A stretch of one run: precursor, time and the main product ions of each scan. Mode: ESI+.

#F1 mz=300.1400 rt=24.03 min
strong, > 30 %: [282.2497 283.1831]
medium, 10–30 %: [168.0609 227.1400 240.1056]
weak, ≤ 10 %: [128.1340 212.1103 218.1925 241.0118 243.1947 245.2761 246.1253 256.2248 270.0718]

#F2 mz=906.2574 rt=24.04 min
strong, > 30 %: [149.0448 221.0843 225.0429 281.0511 299.0617 341.0176 355.0699 359.0285 429.0886]
medium, 10–30 %: [239.0950 266.9990 285.0097 400.9843 415.0367]

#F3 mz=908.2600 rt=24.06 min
strong, > 30 %: [149.0448 221.0841 225.0426 281.0511 285.0095 299.0612 341.0174 342.0175 343.0156 355.0699 356.0696 357.0667 359.0278]
medium, 10–30 %: [361.0256]

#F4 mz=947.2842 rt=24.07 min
strong, > 30 %: [184.0736 928.5858 929.5699]
medium, 10–30 %: [127.0346 134.1544 273.2994 274.0997 322.9957 348.1581 365.9233 379.3484 414.0694 572.5934 811.7234]

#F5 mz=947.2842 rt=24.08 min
strong, > 30 %: [911.6556 928.6044 929.5938]
medium, 10–30 %: [662.5368 862.2996 883.5366 884.5555 886.6663 887.6209 888.8188 930.5519]
weak, ≤ 10 %: [646.4489 649.4313 753.4595]

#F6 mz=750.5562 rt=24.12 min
strong, > 30 %: [636.4717 663.4319 664.7913 687.4407 690.4963 692.5087 714.7014 732.4977 733.6298]
medium, 10–30 %: [626.6002 689.6828 704.5613 715.5877 731.7360]

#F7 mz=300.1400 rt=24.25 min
strong, > 30 %: [240.1163 267.0764 282.1759 283.1425]
medium, 10–30 %: [109.0278 168.0530 169.0984 182.0114 190.0780 242.1778 245.1371 256.0724 258.0856 264.2612]

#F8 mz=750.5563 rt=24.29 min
strong, > 30 %: [663.4346 687.3873 690.6198 692.3755 715.6191 731.6335 732.5429 733.5396]
medium, 10–30 %: [427.5087 665.4808 676.3004 689.6627 714.6239 723.5382]

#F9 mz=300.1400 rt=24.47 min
strong, > 30 %: [240.9088 282.2334 283.2163]
medium, 10–30 %: [167.9968 208.0196 225.1068 258.1340 272.1710]
weak, ≤ 10 %: [82.9690 97.9797 126.9309 195.0317 227.0243 240.0970]

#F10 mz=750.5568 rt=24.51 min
strong, > 30 %: [663.4495 715.5987 732.3984 733.4675]
medium, 10–30 %: [626.4940 665.1230 665.8698 687.6016 689.5585 690.4102 692.1686 704.3705 737.7629]
weak, ≤ 10 %: [645.6428]

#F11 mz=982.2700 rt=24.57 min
strong, > 30 %: [280.9906 341.0526 355.0666 429.0444 430.0679 431.0152 502.9804 504.0291 505.1302]
medium, 10–30 %: [282.0066 283.0739 342.9346 356.0086 356.9799]

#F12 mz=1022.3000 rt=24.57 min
strong, > 30 %: [937.4756 959.7415 978.8233 1003.8392 1004.9710]
medium, 10–30 %: [338.2680 456.0098 839.6227 892.5666 907.8385 961.8770 963.8568 988.8016 1017.0343]

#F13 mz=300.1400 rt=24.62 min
strong, > 30 %: [240.0396 256.1281 283.1922]
medium, 10–30 %: [212.2332 241.0103 254.1585 258.1997 282.0233]
weak, ≤ 10 %: [115.0516 136.9544 216.0319 220.2297 237.2019 238.2411]

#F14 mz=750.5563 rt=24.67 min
strong, > 30 %: [663.3688 690.4374 715.5182 732.5355 733.6173]
medium, 10–30 %: [620.3867 664.5126 665.2968 687.3621 689.4861 691.5616 692.5051 714.5378 731.5936]

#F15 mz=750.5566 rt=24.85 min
strong, > 30 %: [715.5491 732.5392 750.5667]
medium, 10–30 %: [663.2817 687.4483 690.5790 691.5947 692.6202 731.5052 733.4832]
weak, ≤ 10 %: [629.3918 665.2745 714.4888 723.5948]

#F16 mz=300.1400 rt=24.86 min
strong, > 30 %: [240.2437 241.0624 282.3541 283.0720]
medium, 10–30 %: [152.1094 239.0309 242.0800 254.1006 264.1764 271.0559]
weak, ≤ 10 %: [148.8278 203.1095 265.1106 268.2822]

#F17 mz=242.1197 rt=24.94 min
strong, > 30 %: [181.9865 224.0519 225.1069]
medium, 10–30 %: [169.2162 183.0381 183.9783 196.0892 198.1364 199.9473 206.1163]
weak, ≤ 10 %: [98.0238 153.0596 168.0459 181.0114]

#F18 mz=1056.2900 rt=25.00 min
strong, > 30 %: [281.0110 355.0027 356.0979 357.0526 429.1127 503.0361]
medium, 10–30 %: [266.9050 281.9841 282.9728 341.0003 430.0337 430.9802 504.1097 505.0530]

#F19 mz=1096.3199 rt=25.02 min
strong, > 30 %: [1033.9886 1077.2532 1078.0258 1078.8831]
medium, 10–30 %: [486.1663 773.4727 909.8504 982.8776 1011.6330 1022.9486 1035.0239 1035.8356 1050.5052 1053.0449]

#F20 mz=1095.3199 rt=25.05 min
strong, > 30 %: [1035.0715 1035.8430 1050.7247 1076.7607 1077.7416]
medium, 10–30 %: [935.8488 936.5644 964.8792 1008.0187 1048.8422 1059.2261 1060.1954 1074.6534 1078.6202]

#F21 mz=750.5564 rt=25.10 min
strong, > 30 %: [687.5923 715.5898 731.7007 732.5852 733.6417]
medium, 10–30 %: [385.2760 562.3663 620.4685 663.5049 665.0869 689.8625 690.6459 692.6768 714.5045]

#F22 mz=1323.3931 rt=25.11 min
strong, > 30 %: [237.0791]
medium, 10–30 %: [223.0636 238.0793]
weak, ≤ 10 %: [207.0677 239.0756 311.0956]

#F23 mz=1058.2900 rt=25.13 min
strong, > 30 %: [281.0381 355.0273 356.0507 357.0787 358.9259 505.1340 805.4617 997.8281 1039.9521 1040.8297]
medium, 10–30 %: [282.1074 431.0851 432.0630 1000.0042]

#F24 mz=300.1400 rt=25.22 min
strong, > 30 %: [240.1347 282.0606 283.1745]
medium, 10–30 %: [106.0536 178.9355 241.1118 257.0542 258.0871]
weak, ≤ 10 %: [97.9985 114.0349 164.9829 180.1351 211.1305 225.1290]

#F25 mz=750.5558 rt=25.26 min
strong, > 30 %: [364.1555 390.1660 715.7007 731.4970 732.4626 733.5210]
medium, 10–30 %: [387.2754 620.3577 663.3297 690.6756 691.9163 692.6061 714.3724 715.0685]

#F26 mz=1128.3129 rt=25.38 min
strong, > 30 %: [149.0448 221.0841 225.0427 281.0509 282.0506 285.0099 299.0609 341.0175 342.0180 355.0700 356.0696 359.0284]
medium, 10–30 %: [239.0951 266.9988]

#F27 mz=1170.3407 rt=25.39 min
strong, > 30 %: [667.4296 783.8113 919.5680 979.8373 1010.0125 1013.6977 1026.9470 1081.2513 1086.5725 1110.8810 1150.3047 1151.8433 1153.0201 1153.7654]

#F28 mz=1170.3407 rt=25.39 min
strong, > 30 %: [353.0099 844.0192 879.0878 969.9553 991.8568 1010.0589 1040.9762 1108.3093 1109.8978 1113.8063 1134.2587 1136.6473 1151.9613 1152.7976]

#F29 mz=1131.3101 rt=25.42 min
strong, > 30 %: [280.9908 340.9884 355.0427 356.0106 357.0620 429.0290 430.0337 430.9794 432.1097]
medium, 10–30 %: [282.1018 343.1407 358.1324 504.1183 505.1409]

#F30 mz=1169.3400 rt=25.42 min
strong, > 30 %: [999.0479 1109.1185 1133.6796 1151.0343 1151.8534 1160.4060]
medium, 10–30 %: [351.4005 744.4177 884.9658 1078.9127 1109.9146 1124.0568 1125.6119 1136.5599]

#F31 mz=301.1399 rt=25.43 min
strong, > 30 %: [123.0725 240.2435 245.1407 283.1530]
medium, 10–30 %: [137.0296 179.9720 187.1930 191.0148 196.9793 266.2480 284.1689]
weak, ≤ 10 %: [177.1094 265.2115 269.1768]

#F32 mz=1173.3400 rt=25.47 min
strong, > 30 %: [916.5583 1072.1259 1099.1335 1155.0398 1156.1846]
medium, 10–30 %: [839.7488 939.0752 1016.9131 1037.6879 1040.8884 1067.1089 1115.7247 1138.0521 1171.0591]

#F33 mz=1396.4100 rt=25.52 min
strong, > 30 %: [1347.1327]
medium, 10–30 %: [1346.2834]
weak, ≤ 10 %: [1051.1244 1125.1423]

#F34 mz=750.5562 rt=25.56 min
strong, > 30 %: [364.2758 690.5123 715.6105 732.5844 733.5862]
medium, 10–30 %: [387.2274 390.3547 392.2900 493.4758 620.1628 663.4515 665.2529 692.4672 731.6210]

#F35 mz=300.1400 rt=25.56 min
strong, > 30 %: [282.2967 283.0701]
medium, 10–30 %: [175.0740 189.1620 237.1890 239.9239 240.9224]
weak, ≤ 10 %: [95.0416 113.1541 114.0926 238.0815 254.2117 254.9950 257.9955]

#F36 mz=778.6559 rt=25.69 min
strong, > 30 %: [221.0475 237.0423 239.0583 253.0381]
medium, 10–30 %: [95.0840 171.1182 209.0112 225.0067 255.0538 339.1131 389.3036 427.4000 651.3284 698.2036]

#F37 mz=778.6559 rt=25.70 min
strong, > 30 %: [743.5799]
medium, 10–30 %: [742.9470 760.7986 761.6078]
weak, ≤ 10 %: [731.4597]

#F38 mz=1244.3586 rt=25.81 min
strong, > 30 %: [1226.9718]
medium, 10–30 %: [588.2750 884.8174 897.9017 987.8834 1075.1987 1106.9840 1142.0663 1185.0438 1192.1194 1194.1473 1198.8749 1224.8118 1227.8099]

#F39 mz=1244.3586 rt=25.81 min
strong, > 30 %: [1225.9082 1227.0151]
medium, 10–30 %: [985.4491 1014.0602 1016.3252 1183.9968]
weak, ≤ 10 %: [556.4138 685.5617 792.6318 905.6005 1076.2485 1101.9012 1140.1178 1159.5619]

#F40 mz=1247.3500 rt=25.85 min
strong, > 30 %: [1228.8602 1229.8834]
medium, 10–30 %: [632.6208 828.5838 913.8066 1159.9604 1184.7133 1186.8630 1187.8922 1189.1587 1194.4777 1210.0139 1211.1752 1214.0431]

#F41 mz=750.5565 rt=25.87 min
strong, > 30 %: [479.4962 690.5577 715.5336 731.6768 732.5770 733.5249]
medium, 10–30 %: [390.2435 507.4225 592.5161 620.4695 663.5999 665.5371 687.4553 714.6444]

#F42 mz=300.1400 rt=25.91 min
strong, > 30 %: [240.0578 282.0954 283.0906]
medium, 10–30 %: [114.0377 238.0914 240.9449 245.1467 258.3153 266.0564]
weak, ≤ 10 %: [101.0947 113.0599 169.8204 265.1051 273.2777]

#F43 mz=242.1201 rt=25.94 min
strong, > 30 %: [182.0552 200.0099 224.0509]
medium, 10–30 %: [98.0041 114.0187 169.1088 196.1928 198.2347 206.2068 225.2270]
weak, ≤ 10 %: [152.9019 164.1364 168.0103 183.1350]

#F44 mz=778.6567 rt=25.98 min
strong, > 30 %: [743.4451]
medium, 10–30 %: [760.4852 761.4813]
weak, ≤ 10 %: [731.4173]

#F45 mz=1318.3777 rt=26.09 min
strong, > 30 %: [838.6097 896.1093 1023.1561 1095.0446 1159.8911 1216.8845 1231.9299 1234.2535 1244.8976 1259.9031 1286.3127 1300.1392 1301.0323 1302.1002]

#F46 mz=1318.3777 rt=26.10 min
strong, > 30 %: [1266.9747 1300.2344 1301.1392 1318.3945]
medium, 10–30 %: [776.6241 968.1689 1032.0950 1087.9723 1185.8195 1258.2891 1260.5011 1268.7773 1269.8760 1274.2573]

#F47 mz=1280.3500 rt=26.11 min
strong, > 30 %: [281.0394 283.0564 341.9800 355.0029 356.0589 357.0236 428.9464 430.0998 431.1564 504.1198 505.1466]
medium, 10–30 %: [282.0330 432.1056 506.1232]

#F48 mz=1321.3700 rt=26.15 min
strong, > 30 %: [1276.4984 1303.1156 1303.9135]
medium, 10–30 %: [909.1681 945.7243 973.2045 1175.8671 1204.2727 1205.2271 1260.7335 1261.3995 1264.3386 1277.2004 1286.2184]

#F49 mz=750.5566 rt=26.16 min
strong, > 30 %: [715.4177 732.5737 733.5543]
medium, 10–30 %: [387.2310 663.6086 665.2576 687.4788 690.5258 692.3210 731.7603]
weak, ≤ 10 %: [451.1482 479.3015 689.5204 742.1071]

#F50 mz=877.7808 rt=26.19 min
strong, > 30 %: [451.2756 453.2651 523.3657 694.5398]
medium, 10–30 %: [423.2635 425.3523 469.2919 683.5201 693.5242]
weak, ≤ 10 %: [521.3445 599.3387 712.5151 728.4374 843.5510]

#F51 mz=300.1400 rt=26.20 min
strong, > 30 %: [183.0723 228.1020 236.1595 264.2998 282.2424 283.1387]
medium, 10–30 %: [151.9973 153.0991 167.0913 168.0020 208.0990 214.1916 240.9893 269.9253]

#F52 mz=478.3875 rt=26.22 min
strong, > 30 %: [460.3383 461.2722]
medium, 10–30 %: [123.0878 241.1567 297.2234 343.1582 347.1806 349.0937 391.2946 405.2386 418.3400 419.2454 420.1723 459.6551]

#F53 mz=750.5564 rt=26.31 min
strong, > 30 %: [364.2680 390.3409 690.4327 715.5561 732.6313 733.5526]
medium, 10–30 %: [361.3353 387.2160 663.4998 665.4853 691.4869 692.5125 714.5450 731.7186]

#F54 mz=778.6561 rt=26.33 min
strong, > 30 %: [743.5703]
medium, 10–30 %: [760.7446 761.6503]
weak, ≤ 10 %: [507.4393 731.5802]

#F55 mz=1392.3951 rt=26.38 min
strong, > 30 %: [796.4974 965.9060 1129.8003 1204.8120 1229.0631 1308.0537 1329.7212 1331.3777 1336.0601 1338.9844 1349.8605 1375.1173 1375.8160]
medium, 10–30 %: [1111.3378]

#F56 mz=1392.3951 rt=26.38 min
strong, > 30 %: [795.5431 997.9185 1035.3575 1121.2035 1207.2626 1262.0957 1304.6008 1346.4303 1348.4454 1360.9088 1373.9456 1375.1373]
medium, 10–30 %: [1080.6914 1314.6814]

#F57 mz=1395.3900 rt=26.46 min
strong, > 30 %: [1334.6033 1335.2567 1363.6710 1377.0179 1378.1013]
medium, 10–30 %: [1076.8143 1143.8375 1264.9208 1277.0590 1310.6605 1356.1454 1358.2308 1361.8326 1373.5626]

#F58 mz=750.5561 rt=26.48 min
strong, > 30 %: [732.6319 750.5582]
medium, 10–30 %: [361.2772 390.2167 663.4446 665.1827 690.5971 714.5645 715.6245 731.8109 733.7649 741.3327]
weak, ≤ 10 %: [364.3497 692.4578]

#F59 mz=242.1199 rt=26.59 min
strong, > 30 %: [182.0277 224.1266 225.1288]
medium, 10–30 %: [98.0698 169.0969 180.8698 183.1396 196.1283 200.1738 223.2376]
weak, ≤ 10 %: [156.1210 184.1624 186.1906 212.2146]

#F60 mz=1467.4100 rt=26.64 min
strong, > 30 %: [1037.2614 1224.6055 1364.9299 1382.0970 1395.0807 1403.1285 1448.9034 1450.9199]
medium, 10–30 %: [1087.0463 1097.0148 1281.1931 1402.1912 1438.3724 1449.7479]

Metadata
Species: Homo sapiens
MS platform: LTQ Velos ETD
Run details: material: cerebrospinal fluid; clinical group: undiagnosed disease patient or relative; method: LC-MS/MS lipidomics, positive mode
Dataset: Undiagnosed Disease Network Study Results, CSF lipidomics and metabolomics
